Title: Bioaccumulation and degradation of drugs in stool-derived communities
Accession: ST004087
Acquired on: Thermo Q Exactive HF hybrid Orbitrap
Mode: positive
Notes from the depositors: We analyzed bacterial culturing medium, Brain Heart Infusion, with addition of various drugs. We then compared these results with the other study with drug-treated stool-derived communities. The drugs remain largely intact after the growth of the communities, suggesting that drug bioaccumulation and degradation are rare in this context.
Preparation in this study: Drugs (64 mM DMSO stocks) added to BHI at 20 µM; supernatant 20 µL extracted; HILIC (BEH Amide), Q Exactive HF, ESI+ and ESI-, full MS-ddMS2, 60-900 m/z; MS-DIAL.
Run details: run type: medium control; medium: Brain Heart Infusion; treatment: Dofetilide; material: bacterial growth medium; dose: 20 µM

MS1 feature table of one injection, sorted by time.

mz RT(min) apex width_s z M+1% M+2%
86.060 1.24 3.8e6 2 - - -
442.118 1.24 1.1e6 5 - - -
442.317 1.24 1.0e6 6 1 22 -
177.139 1.24 6.3e5 7 - - -
441.986 1.24 5.7e5 2 - - -
496.067 1.24 5.4e5 6 1 43 -
95.061 1.24 3.6e5 12 - - -
69.033 1.24 3.4e5 9 - - -
120.081 1.25 2.2e6 13 1 13 -
442.100 1.25 8.4e5 6 - - -
885.285 1.25 8.2e5 5 1 45 -
195.123 1.25 4.7e5 41 - - -
443.178 1.25 4.6e5 6 - - -
284.103 1.25 3.4e5 7 - - -
259.108 1.26 3.7e6 9 1 12 -
301.130 1.26 3.6e6 10 1 19 5
231.134 1.26 1.0e6 16 - - -
159.077 1.26 3.5e5 12 - - -
182.137 1.26 3.4e5 2 - - -
441.979 1.27 8.0e5 2 - - -
239.175 1.27 7.0e5 12 - - -
239.139 1.27 5.4e5 12 - - -
259.129 1.27 5.1e5 10 - - -
442.089 1.27 4.2e5 3 - - -
242.022 1.27 3.7e5 5 - - -
127.039 1.29 8.6e5 9 - - -
167.090 1.29 4.0e5 12 - - -
195.113 1.29 1.1e6 7 - - -
169.058 1.29 1.1e6 5 - - -
140.053 1.29 4.7e5 6 - - -
227.011 1.29 4.3e5 6 - - -
167.064 1.29 3.7e5 5 - - -
342.203 1.30 4.2e6 15 - - -
224.092 1.30 6.1e5 6 - - -
344.054 1.31 3.5e5 5 - - -
241.155 1.31 1.8e6 7 1 14 -
170.154 1.31 3.9e5 12 - - -
263.105 1.31 3.6e5 7 - - -
223.144 1.32 1.8e6 8 1 12 -
184.116 1.32 7.9e5 11 - - -
